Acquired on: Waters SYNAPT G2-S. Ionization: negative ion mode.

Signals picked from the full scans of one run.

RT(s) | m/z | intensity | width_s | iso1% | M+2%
766 | 721.789 | 1.4e2 | 28 | - | -
766 | 418.888 | 1.2e2 | 20 | - | -
771 | 279.164 | 1.6e3 | 25 | 24 | -
771 | 638.822 | 4.3e2 | 40 | - | -
771 | 380.160 | 4.3e2 | 37 | - | -
771 | 307.195 | 3.4e2 | 56 | - | -
771 | 239.067 | 2.8e2 | 89 | - | -
771 | 528.857 | 2.2e2 | 36 | - | -
771 | 596.886 | 2.2e2 | 28 | - | -
775 | 322.893 | 8.9e2 | 181 | - | -
775 | 425.257 | 4.8e2 | 36 | - | -
775 | 197.963 | 4.1e2 | 77 | - | -
775 | 805.757 | 2.8e2 | 28 | - | -
775 | 762.751 | 2.1e2 | 32 | - | -
775 | 308.961 | 1.8e2 | 40 | - | -
778 | 121.030 | 4.8e2 | 80 | - | -
778 | 491.358 | 2.5e2 | 33 | - | -
778 | 447.143 | 2.4e2 | 32 | - | -
778 | 836.777 | 1.8e2 | 33 | - | -
778 | 185.006 | 1.6e2 | 36 | - | -
778 | 448.840 | 1.3e2 | 28 | - | -
783 | 321.211 | 1.3e3 | 40 | 27 | -
783 | 183.012 | 4.5e2 | 65 | - | -
783 | 134.061 | 3.0e2 | 28 | - | -
783 | 492.813 | 2.9e2 | 25 | - | -
786 | 135.895 | 9.1e2 | 45 | - | -
786 | 490.815 | 4.1e2 | 61 | - | -
786 | 726.729 | 3.5e2 | 28 | - | -
786 | 335.226 | 2.0e2 | 33 | - | -
786 | 821.724 | 1.8e2 | 45 | - | -
791 | 351.221 | 1.1e3 | 32 | - | -
791 | 584.805 | 1.1e3 | 53 | - | -
791 | 333.938 | 4.8e2 | 40 | - | -
791 | 515.130 | 4.5e2 | 45 | - | -
791 | 822.725 | 4.4e2 | 17 | - | -
791 | 721.799 | 3.3e2 | 28 | - | -
791 | 586.797 | 3.2e2 | 17 | - | -
791 | 256.903 | 3.0e2 | 76 | - | -
791 | 349.912 | 2.9e2 | 89 | - | -
791 | 353.199 | 2.8e2 | 60 | - | -
795 | 652.791 | 1.5e3 | 28 | - | -
795 | 804.742 | 1.4e3 | 20 | - | -
795 | 762.763 | 1.4e3 | 20 | 24 | -
795 | 736.754 | 1.2e3 | 17 | - | -
795 | 694.778 | 1.2e3 | 20 | - | -
795 | 778.737 | 1.1e3 | 17 | - | -
795 | 846.726 | 1.0e3 | 20 | 29 | 72
795 | 432.855 | 9.3e2 | 60 | - | -
795 | 542.828 | 9.2e2 | 20 | - | -
795 | 570.831 | 8.9e2 | 20 | - | -
795 | 638.817 | 8.5e2 | 17 | - | -
795 | 280.908 | 8.2e2 | 20 | - | -
795 | 820.710 | 6.9e2 | 33 | - | -
795 | 668.765 | 6.7e2 | 24 | - | -
795 | 516.817 | 6.7e2 | 37 | - | -
795 | 621.843 | 6.6e2 | 20 | - | -
795 | 710.751 | 6.6e2 | 40 | - | -
795 | 848.764 | 5.9e2 | 17 | - | -
795 | 406.855 | 5.6e2 | 57 | - | -
795 | 417.898 | 5.3e2 | 32 | - | -
795 | 265.950 | 5.1e2 | 25 | - | -
795 | 502.846 | 4.8e2 | 20 | - | -
795 | 392.877 | 4.7e2 | 53 | - | -
795 | 418.882 | 4.6e2 | 65 | - | -
795 | 642.762 | 4.5e2 | 21 | - | -
795 | 333.925 | 4.1e2 | 28 | - | -
795 | 266.933 | 4.0e2 | 20 | - | -
795 | 560.798 | 3.6e2 | 17 | - | -
795 | 337.204 | 3.6e2 | 28 | - | -
795 | 125.929 | 3.3e2 | 182 | - | -
799 | 678.804 | 1.5e3 | 17 | - | -
799 | 458.867 | 1.4e3 | 17 | - | -
799 | 816.774 | 1.1e3 | 12 | - | -
799 | 390.880 | 1.1e3 | 53 | - | -
799 | 748.790 | 1.1e3 | 12 | - | -
799 | 626.789 | 1.0e3 | 28 | - | -
799 | 706.803 | 1.0e3 | 17 | - | -
799 | 474.841 | 9.5e2 | 85 | - | -
799 | 722.779 | 9.0e2 | 17 | - | -
799 | 757.823 | 8.9e2 | 17 | - | -
799 | 470.896 | 8.7e2 | 17 | - | -
799 | 806.742 | 8.6e2 | 20 | - | -
799 | 196.947 | 8.1e2 | 20 | - | -
799 | 680.801 | 7.9e2 | 17 | - | -
799 | 780.735 | 6.9e2 | 28 | - | -
799 | 654.791 | 6.4e2 | 17 | - | -
799 | 460.863 | 5.9e2 | 17 | - | -
799 | 805.620 | 5.9e2 | 37 | - | -
799 | 612.815 | 5.7e2 | 32 | - | -
799 | 764.805 | 5.4e2 | 20 | - | -
799 | 689.836 | 5.4e2 | 17 | - | -
799 | 544.825 | 4.6e2 | 101 | - | -
799 | 476.839 | 4.1e2 | 32 | - | -
799 | 809.761 | 4.0e2 | 25 | - | -
799 | 760.794 | 2.8e2 | 17 | - | -
799 | 698.780 | 2.5e2 | 25 | - | -
799 | 798.754 | 2.1e2 | 48 | - | -
803 | 129.976 | 1.3e3 | 57 | - | -
803 | 342.872 | 6.6e2 | 25 | - | -
803 | 274.885 | 6.0e2 | 40 | - | -
